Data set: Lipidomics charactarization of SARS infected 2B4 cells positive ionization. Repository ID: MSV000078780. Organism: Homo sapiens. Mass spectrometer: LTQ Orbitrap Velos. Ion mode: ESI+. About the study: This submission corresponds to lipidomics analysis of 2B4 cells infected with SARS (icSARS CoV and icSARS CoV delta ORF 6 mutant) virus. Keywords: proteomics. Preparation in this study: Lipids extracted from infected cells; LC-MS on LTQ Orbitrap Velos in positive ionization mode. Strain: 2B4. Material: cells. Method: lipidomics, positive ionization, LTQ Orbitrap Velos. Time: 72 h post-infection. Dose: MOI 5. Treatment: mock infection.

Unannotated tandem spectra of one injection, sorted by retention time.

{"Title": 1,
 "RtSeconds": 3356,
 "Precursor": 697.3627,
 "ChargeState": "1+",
 "moz": [680.1466, 678.6655, 641.5075, 599.5978, 573.6019, 340.0022, 323.2975, 311.2239],
 "int": [100.0, 17.1, 20.6, 4.8, 6.5, 21.3, 90.1, 3.8]}

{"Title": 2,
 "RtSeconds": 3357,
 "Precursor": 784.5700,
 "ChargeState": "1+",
 "moz": [766.6814, 725.5721, 724.5673, 643.6552, 603.7303, 601.5861, 600.6055, 446.3569, 421.3488, 418.3107, 395.3571, 393.3197, 392.3932, 390.2699, 367.3226, 339.2886, 184.9171, 184.0283],
 "int": [28.6, 55.1, 40.7, 86.2, 4.6, 5.9, 7.8, 82.0, 4.7, 30.9, 24.6, 4.6, 5.2, 75.7, 6.8, 13.1, 5.5, 100.0]}

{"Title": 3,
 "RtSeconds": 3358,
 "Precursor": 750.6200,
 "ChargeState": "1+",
 "moz": [387.2870, 186.0770, 185.0762, 184.0726],
 "int": [3.6, 10.2, 25.7, 100.0]}

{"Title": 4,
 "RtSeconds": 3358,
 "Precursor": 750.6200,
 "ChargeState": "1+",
 "moz": [732.5754, 707.5891, 626.6021, 609.5246, 392.2842, 390.2474, 387.2551, 365.2123, 364.2462, 361.2473, 359.2150, 185.9800, 185.0113, 184.0067],
 "int": [33.9, 4.0, 10.4, 27.8, 29.1, 62.2, 47.2, 7.2, 100.0, 15.7, 8.6, 9.0, 22.6, 73.4]}

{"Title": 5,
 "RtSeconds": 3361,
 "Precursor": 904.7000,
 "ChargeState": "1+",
 "moz": [887.8237, 886.7402, 768.6346, 605.6473, 594.6652, 593.5058, 186.0269, 185.0111, 184.0508],
 "int": [6.9, 3.2, 10.5, 4.3, 3.5, 4.2, 7.9, 20.6, 100.0]}

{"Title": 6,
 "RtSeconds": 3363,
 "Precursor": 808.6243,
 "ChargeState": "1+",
 "moz": [420.3213, 417.3341, 389.3031, 322.3453, 264.2673, 184.0725, 146.9810],
 "int": [9.2, 3.5, 34.7, 6.2, 4.6, 100.0, 3.5]}

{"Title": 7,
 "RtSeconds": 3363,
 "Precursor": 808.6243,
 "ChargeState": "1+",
 "moz": [790.6368, 749.5417, 667.6173, 646.6544, 628.6276, 420.3027, 417.3358, 392.2731, 389.2830, 183.9933],
 "int": [14.2, 12.7, 11.7, 3.1, 7.6, 100.0, 4.5, 8.9, 32.3, 12.3]}

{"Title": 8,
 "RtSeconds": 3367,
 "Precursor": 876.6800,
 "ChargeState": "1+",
 "moz": [859.8751, 817.6484, 735.6760, 691.7043, 603.6287, 577.5646, 526.3425, 184.0082],
 "int": [4.2, 6.2, 21.7, 9.3, 9.5, 22.0, 8.5, 100.0]}

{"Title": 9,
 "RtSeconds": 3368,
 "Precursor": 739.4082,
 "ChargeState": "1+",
 "moz": [722.4391, 721.8149, 683.6514, 679.5362, 615.7157, 614.6300, 603.6239, 598.5542, 475.3317, 457.3176, 401.3260, 379.3381, 378.2700, 365.3487, 347.3471, 339.9479, 303.2651, 265.2349],
 "int": [39.3, 13.6, 4.6, 3.3, 3.3, 4.0, 18.1, 5.0, 4.1, 3.7, 3.6, 5.9, 7.0, 100.0, 31.0, 19.0, 5.4, 8.3]}

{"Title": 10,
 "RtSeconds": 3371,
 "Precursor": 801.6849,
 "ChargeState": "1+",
 "moz": [783.7037, 660.6448, 184.8851, 184.0004],
 "int": [17.7, 10.9, 3.6, 100.0]}

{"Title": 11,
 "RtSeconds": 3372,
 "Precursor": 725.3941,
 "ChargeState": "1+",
 "moz": [708.4072, 707.7239, 706.6408, 682.6148, 681.5897, 669.6205, 666.5169, 627.6283, 601.6003, 365.2631, 364.2587, 362.2534, 361.2474, 351.3367, 339.9708, 333.3217],
 "int": [44.8, 32.7, 3.2, 6.6, 4.0, 16.4, 26.1, 3.7, 4.2, 41.5, 53.7, 15.2, 11.4, 100.0, 19.9, 21.3]}

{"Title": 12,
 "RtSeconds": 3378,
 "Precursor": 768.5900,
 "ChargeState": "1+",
 "moz": [725.5369, 709.5619, 627.5926, 606.6571, 184.0247],
 "int": [4.0, 30.2, 100.0, 3.3, 30.9]}

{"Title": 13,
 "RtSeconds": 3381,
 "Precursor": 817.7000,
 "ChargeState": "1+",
 "moz": [799.7259, 759.6464, 758.5978, 676.7601, 655.6793, 632.6190, 376.4042, 186.0087, 185.0086, 184.0187],
 "int": [11.4, 6.4, 10.0, 3.8, 4.1, 25.6, 3.6, 5.5, 21.3, 100.0]}

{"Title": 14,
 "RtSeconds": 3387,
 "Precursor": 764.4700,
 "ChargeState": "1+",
 "moz": [640.5966, 322.3452, 294.3140, 186.0769, 185.0759, 184.0724, 146.9809],
 "int": [53.3, 7.5, 4.9, 10.0, 16.8, 100.0, 17.7]}

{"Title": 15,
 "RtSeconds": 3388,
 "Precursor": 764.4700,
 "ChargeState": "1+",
 "moz": [747.4933, 746.8615, 640.6526, 639.5787, 623.5372, 579.5765, 408.4249, 407.4011, 390.4067, 389.4135, 378.2840, 323.0304, 321.9989, 186.0042, 184.9989, 184.0258],
 "int": [22.1, 10.5, 43.4, 4.5, 28.4, 4.9, 67.5, 26.9, 28.8, 9.2, 6.2, 5.0, 15.4, 12.5, 28.6, 100.0]}

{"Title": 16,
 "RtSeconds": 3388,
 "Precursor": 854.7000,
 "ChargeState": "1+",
 "moz": [854.6942, 186.0771, 185.0762, 184.0726],
 "int": [4.0, 3.3, 12.5, 100.0]}

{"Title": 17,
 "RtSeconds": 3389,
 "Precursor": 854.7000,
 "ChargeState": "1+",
 "moz": [837.7028, 836.7194, 812.6069, 811.6029, 796.7344, 795.6432, 794.6496, 713.6417, 692.8195, 674.7616, 671.6265, 655.6757, 186.0531, 185.0038, 184.0024],
 "int": [7.4, 95.2, 6.3, 22.0, 9.6, 49.7, 49.3, 10.3, 4.5, 15.6, 3.5, 10.3, 4.2, 17.1, 100.0]}

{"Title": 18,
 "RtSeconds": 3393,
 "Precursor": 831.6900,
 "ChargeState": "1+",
 "moz": [813.7347, 669.6980, 668.7170, 186.0222, 184.9724, 184.0216],
 "int": [27.4, 35.1, 5.1, 4.3, 10.1, 100.0]}

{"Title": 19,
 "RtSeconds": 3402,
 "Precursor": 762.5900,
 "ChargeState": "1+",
 "moz": [621.6660, 577.5778, 186.0166, 185.0394, 184.0362],
 "int": [4.2, 11.1, 7.6, 20.1, 100.0]}

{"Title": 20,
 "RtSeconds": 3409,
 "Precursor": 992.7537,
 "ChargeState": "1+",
 "moz": [992.7581, 975.6381, 974.7805, 856.6823, 830.7808, 825.4441, 691.7697, 669.5780, 668.7056, 650.7200],
 "int": [9.1, 5.0, 18.9, 15.3, 31.7, 3.5, 3.1, 4.1, 100.0, 6.8]}

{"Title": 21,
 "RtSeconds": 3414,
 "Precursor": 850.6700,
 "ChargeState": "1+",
 "moz": [850.6708, 688.6172, 484.3218, 184.0725, 146.9810, 124.9993],
 "int": [100.0, 2.2, 4.2, 58.8, 2.0, 2.6]}

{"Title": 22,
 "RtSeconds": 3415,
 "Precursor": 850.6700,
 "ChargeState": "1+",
 "moz": [792.6233, 791.6452, 790.6526, 709.6744, 651.6607, 577.6245, 551.5150, 183.9992],
 "int": [11.0, 100.0, 6.7, 53.7, 4.5, 9.7, 5.8, 32.5]}

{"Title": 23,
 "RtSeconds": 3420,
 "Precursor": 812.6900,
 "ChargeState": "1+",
 "moz": [753.6198, 650.6702, 649.6982, 648.6892, 634.6848, 633.6783, 632.6698, 631.7025, 630.7139, 627.6000, 620.6835, 619.6860, 265.2357, 264.2579, 184.0357],
 "int": [3.3, 44.2, 35.8, 8.3, 10.0, 10.0, 100.0, 77.0, 20.5, 10.2, 5.0, 4.5, 3.0, 3.6, 3.6]}

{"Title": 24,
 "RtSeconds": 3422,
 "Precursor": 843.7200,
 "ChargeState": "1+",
 "moz": [826.5658, 825.7549, 824.7814, 784.6920, 719.7351, 718.6716, 505.2742, 459.2822, 186.0074, 184.9956, 184.0323],
 "int": [3.1, 33.2, 12.9, 4.4, 3.8, 3.6, 7.1, 3.3, 6.5, 25.0, 100.0]}

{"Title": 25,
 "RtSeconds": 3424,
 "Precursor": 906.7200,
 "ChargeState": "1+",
 "moz": [889.8412, 888.6536, 824.7390, 770.6502, 723.7775, 646.6039, 605.6724, 594.5750, 593.4184, 186.0212, 184.9959, 184.0125],
 "int": [5.8, 7.6, 21.0, 8.8, 5.2, 6.9, 6.5, 4.4, 3.8, 12.1, 38.5, 100.0]}

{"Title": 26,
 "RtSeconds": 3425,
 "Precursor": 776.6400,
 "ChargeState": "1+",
 "moz": [758.5952, 652.6422, 635.6403, 591.5738, 577.6365, 392.3018, 390.2792, 387.2789, 385.2587, 186.0051, 185.0162, 184.0231],
 "int": [8.5, 4.8, 7.1, 14.7, 3.1, 42.6, 8.6, 3.4, 15.6, 4.1, 12.3, 100.0]}

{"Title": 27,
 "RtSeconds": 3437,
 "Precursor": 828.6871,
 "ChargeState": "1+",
 "moz": [810.7147, 687.6631, 666.6674, 648.6580, 184.0245],
 "int": [100.0, 94.9, 3.7, 11.5, 90.6]}

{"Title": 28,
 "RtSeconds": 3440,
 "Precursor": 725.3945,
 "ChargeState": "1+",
 "moz": [708.4637, 707.7485, 706.8772, 682.5767, 681.6113, 669.5688, 666.5565, 651.5269, 627.5958, 601.5838, 365.2729, 364.2774, 362.2669, 361.2759, 351.3510, 339.9706, 333.3210],
 "int": [49.8, 63.1, 5.6, 8.6, 5.5, 19.5, 53.1, 3.7, 9.3, 8.1, 62.7, 88.6, 21.3, 17.2, 100.0, 17.9, 28.8]}

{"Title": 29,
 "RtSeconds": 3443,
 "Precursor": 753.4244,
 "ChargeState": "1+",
 "moz": [736.4571, 735.8228, 734.5708, 710.6300, 709.5388, 612.5866, 393.2930, 392.2816, 390.3690, 379.3543, 365.2531, 364.2695, 362.2741, 361.3434, 339.9794],
 "int": [26.5, 25.8, 3.4, 3.2, 5.8, 6.2, 31.2, 39.1, 3.1, 100.0, 3.3, 6.0, 9.4, 44.7, 17.7]}

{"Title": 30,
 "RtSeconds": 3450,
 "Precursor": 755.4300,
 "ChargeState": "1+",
 "moz": [738.2773, 736.8276, 711.6139, 696.6319, 695.5098, 614.5678, 393.3309, 392.2932, 381.3707, 380.3671, 379.3469, 364.3286, 363.3589, 362.4094, 361.3460, 341.9651, 340.9601, 339.9843],
 "int": [86.5, 3.4, 4.8, 8.5, 11.8, 15.4, 11.2, 12.9, 72.3, 47.7, 100.0, 4.5, 28.1, 15.1, 27.4, 16.7, 6.7, 13.0]}

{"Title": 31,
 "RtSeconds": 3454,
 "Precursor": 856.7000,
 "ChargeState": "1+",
 "moz": [813.6259, 797.6317, 796.6733, 769.5758, 715.7051, 694.7032, 186.0666, 185.0277, 184.0284],
 "int": [5.8, 5.3, 5.7, 3.4, 3.4, 32.5, 3.9, 18.7, 100.0]}

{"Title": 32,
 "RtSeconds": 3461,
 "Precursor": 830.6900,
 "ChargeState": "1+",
 "moz": [787.6569, 771.5299, 689.6940, 688.6947, 687.7543, 668.7299, 185.9701, 185.0003, 184.0183],
 "int": [5.0, 5.5, 92.9, 10.5, 7.0, 6.0, 4.5, 16.8, 100.0]}

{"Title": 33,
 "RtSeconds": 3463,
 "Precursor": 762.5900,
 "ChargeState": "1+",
 "moz": [621.6379, 577.5477, 186.0609, 185.0274, 184.0360],
 "int": [9.9, 17.7, 8.4, 20.8, 100.0]}

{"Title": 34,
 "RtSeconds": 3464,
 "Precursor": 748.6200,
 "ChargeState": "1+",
 "moz": [730.5491, 607.6216, 385.2923, 364.2961, 185.0528, 184.0649],
 "int": [4.1, 10.5, 7.7, 21.0, 6.5, 100.0]}

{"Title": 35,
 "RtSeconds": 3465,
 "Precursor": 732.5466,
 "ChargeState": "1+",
 "moz": [714.6201, 591.5972, 420.3461, 393.3433, 392.3143, 364.2650, 341.3171, 184.0521],
 "int": [8.6, 12.0, 9.8, 4.3, 31.1, 7.7, 7.4, 100.0]}

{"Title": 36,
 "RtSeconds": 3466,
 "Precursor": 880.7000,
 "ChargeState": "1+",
 "moz": [821.6933, 798.6398, 749.7760, 739.7285, 738.8246, 621.5913, 186.0494, 185.0068, 184.0085],
 "int": [8.9, 6.9, 5.6, 20.2, 3.4, 4.5, 7.2, 22.1, 100.0]}

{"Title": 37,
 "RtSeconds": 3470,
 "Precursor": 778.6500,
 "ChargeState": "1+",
 "moz": [778.6461, 760.5684, 654.6524, 637.5779, 392.2755, 387.2682, 185.9889, 185.0138, 184.0276],
 "int": [5.7, 6.4, 100.0, 6.6, 30.8, 12.8, 5.4, 17.0, 72.7]}

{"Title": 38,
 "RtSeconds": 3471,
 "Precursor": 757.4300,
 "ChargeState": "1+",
 "moz": [574.4788, 552.5084, 185.0756, 184.0722, 146.9809],
 "int": [4.9, 4.4, 10.6, 100.0, 16.8]}

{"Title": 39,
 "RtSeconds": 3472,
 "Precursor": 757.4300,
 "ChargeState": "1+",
 "moz": [740.5002, 739.7852, 713.5553, 698.5261, 697.5408, 633.6318, 603.6561, 391.3575, 390.2673, 382.4485, 381.3728, 380.3559, 379.3918, 364.3119, 363.3716, 362.4077, 342.0660, 184.0033],
 "int": [67.2, 46.0, 18.3, 51.7, 67.8, 11.7, 27.5, 12.3, 25.8, 20.9, 100.0, 54.0, 30.7, 13.4, 31.3, 22.0, 14.6, 49.2]}

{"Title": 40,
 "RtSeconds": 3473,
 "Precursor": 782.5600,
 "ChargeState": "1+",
 "moz": [739.6124, 723.5427, 641.6240, 620.6573, 602.6534, 599.5438, 420.3243, 392.2762, 184.0240],
 "int": [3.5, 100.0, 12.2, 3.2, 5.1, 18.2, 4.0, 4.6, 28.8]}

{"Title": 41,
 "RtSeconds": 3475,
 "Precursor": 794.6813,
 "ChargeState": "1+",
 "moz": [616.6362, 282.2778, 264.2673, 252.2673, 184.0725],
 "int": [4.1, 10.0, 100.0, 10.5, 39.3]}

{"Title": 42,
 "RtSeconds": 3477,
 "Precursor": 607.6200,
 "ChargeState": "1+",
 "moz": [607.6130, 590.2930, 589.6356, 588.6880, 551.3442, 341.3442, 340.3351, 285.2574, 284.2674, 267.2553, 266.2463],
 "int": [3.3, 5.6, 100.0, 18.0, 16.0, 3.6, 3.5, 3.7, 5.8, 16.5, 24.7]}

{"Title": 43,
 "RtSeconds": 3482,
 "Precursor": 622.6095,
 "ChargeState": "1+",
 "moz": [605.5428, 604.6258, 567.3571, 356.3400, 284.2513],
 "int": [7.1, 100.0, 5.0, 10.0, 7.7]}

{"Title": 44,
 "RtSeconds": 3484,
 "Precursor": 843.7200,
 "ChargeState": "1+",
 "moz": [825.7652, 824.7599, 784.5757, 505.2356, 459.2822, 184.9933, 183.9900],
 "int": [17.9, 5.6, 3.1, 6.7, 3.1, 11.0, 100.0]}

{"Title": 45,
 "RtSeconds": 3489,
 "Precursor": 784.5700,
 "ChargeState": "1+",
 "moz": [766.6306, 725.5398, 724.5565, 643.6644, 601.5388, 599.6125, 474.3903, 448.3679, 446.3465, 420.3052, 395.3975, 393.3033, 392.2565, 390.2753, 339.3210, 337.2955, 184.9973, 184.0232],
 "int": [16.1, 36.7, 23.6, 13.3, 5.4, 4.4, 5.0, 16.8, 25.5, 10.8, 7.5, 16.4, 40.0, 20.8, 4.8, 4.2, 4.6, 100.0]}

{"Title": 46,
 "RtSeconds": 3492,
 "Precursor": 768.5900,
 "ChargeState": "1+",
 "moz": [709.5268, 627.5685, 184.0208],
 "int": [22.7, 100.0, 37.3]}

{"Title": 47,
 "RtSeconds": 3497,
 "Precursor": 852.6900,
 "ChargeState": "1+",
 "moz": [852.6855, 711.6254, 425.3965, 184.0725],
 "int": [46.9, 4.1, 8.2, 100.0]}

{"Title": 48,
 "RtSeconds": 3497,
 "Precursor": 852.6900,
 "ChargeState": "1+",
 "moz": [712.4178, 711.6556, 184.0044],
 "int": [3.7, 100.0, 10.1]}

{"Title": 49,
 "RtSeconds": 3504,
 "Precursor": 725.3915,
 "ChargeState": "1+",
 "moz": [708.4573, 707.7757, 706.8384, 682.5429, 681.6151, 669.5529, 666.5492, 627.5683, 601.6290, 600.6517, 365.2610, 364.2510, 362.2604, 361.2432, 351.3345, 339.9674, 333.3519],
 "int": [44.8, 47.8, 5.8, 7.9, 4.4, 13.8, 62.4, 6.9, 5.5, 3.6, 72.5, 89.5, 22.9, 23.6, 100.0, 23.9, 29.2]}

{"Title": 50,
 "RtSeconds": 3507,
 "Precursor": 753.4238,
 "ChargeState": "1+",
 "moz": [736.4426, 735.8245, 612.6592, 393.3110, 392.3532, 379.3630, 362.3553, 361.3740, 340.0103],
 "int": [34.8, 11.6, 3.0, 11.2, 9.4, 100.0, 3.8, 32.3, 17.5]}

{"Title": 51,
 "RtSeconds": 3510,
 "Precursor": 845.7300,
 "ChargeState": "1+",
 "moz": [827.7807, 826.7990, 660.6666, 185.9805, 185.0094, 184.0185],
 "int": [10.9, 5.4, 6.1, 4.5, 19.8, 100.0]}

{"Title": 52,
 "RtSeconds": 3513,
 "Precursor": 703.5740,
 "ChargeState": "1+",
 "moz": [685.5861, 497.3145, 365.2343, 364.2361, 340.2665, 339.2809, 184.0009],
 "int": [18.9, 3.4, 12.1, 13.7, 3.6, 3.0, 100.0]}

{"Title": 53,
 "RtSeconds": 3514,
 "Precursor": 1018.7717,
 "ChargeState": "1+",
 "moz": [1006.5953, 1001.7874, 1000.8200, 983.8594, 934.5828, 933.7642, 882.6278, 866.8717, 838.9390, 826.8401, 688.3918, 676.7107, 603.5914, 513.5667, 411.4071, 310.1621, 309.2959, 298.1606],
 "int": [23.1, 20.6, 100.0, 17.4, 27.2, 54.0, 59.3, 25.1, 20.4, 16.0, 15.6, 31.6, 19.0, 22.9, 18.6, 15.6, 17.5, 17.4]}

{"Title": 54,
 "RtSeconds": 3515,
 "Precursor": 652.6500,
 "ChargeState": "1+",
 "moz": [635.4712, 634.6658, 633.7662, 285.2961, 284.2941],
 "int": [4.6, 83.2, 100.0, 3.1, 3.3]}

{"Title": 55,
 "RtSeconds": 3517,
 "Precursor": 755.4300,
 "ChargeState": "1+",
 "moz": [738.4464, 737.6116, 736.8116, 699.6208, 696.5163, 695.4836, 631.6304, 614.5827, 572.5424, 393.3188, 392.3804, 381.3933, 380.4109, 379.3661, 364.3697, 363.4272, 362.4186, 361.3540],
 "int": [64.7, 56.6, 18.6, 16.1, 100.0, 45.4, 11.6, 80.5, 14.5, 61.6, 54.2, 55.2, 49.0, 77.7, 19.8, 34.8, 13.3, 33.7]}

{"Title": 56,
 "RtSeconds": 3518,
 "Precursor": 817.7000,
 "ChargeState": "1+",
 "moz": [799.7336, 798.7232, 186.0026, 185.0210, 184.0138],
 "int": [21.4, 6.7, 6.8, 20.5, 100.0]}

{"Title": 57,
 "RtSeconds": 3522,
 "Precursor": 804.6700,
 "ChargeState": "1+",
 "moz": [786.7123, 745.5103, 680.6773, 663.6441, 662.6580, 661.6448, 619.5870, 605.5898, 420.3077, 385.2915, 185.9915, 184.9897, 184.0050],
 "int": [5.2, 7.1, 5.3, 71.8, 9.4, 4.1, 5.7, 32.9, 9.6, 3.0, 4.9, 20.6, 100.0]}

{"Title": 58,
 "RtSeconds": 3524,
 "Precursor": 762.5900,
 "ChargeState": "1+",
 "moz": [577.5441, 186.0402, 185.0182, 184.0243],
 "int": [13.9, 8.9, 21.7, 100.0]}

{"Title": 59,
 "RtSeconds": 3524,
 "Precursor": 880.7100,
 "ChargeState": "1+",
 "moz": [863.6156, 821.6827, 793.6588, 739.7331, 592.5815, 185.0902, 184.0051],
 "int": [3.8, 4.2, 3.6, 11.0, 4.5, 5.9, 100.0]}

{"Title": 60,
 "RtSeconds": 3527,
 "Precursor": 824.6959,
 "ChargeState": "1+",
 "moz": [765.5730, 646.6453, 644.6306, 632.6306, 310.3087, 292.2984, 280.2982, 278.2827, 266.2827, 264.2673, 252.2672, 185.0761, 184.0724, 146.9810],
 "int": [4.0, 6.3, 12.8, 3.1, 6.5, 82.9, 15.5, 28.5, 4.9, 19.4, 3.6, 4.5, 100.0, 3.3]}
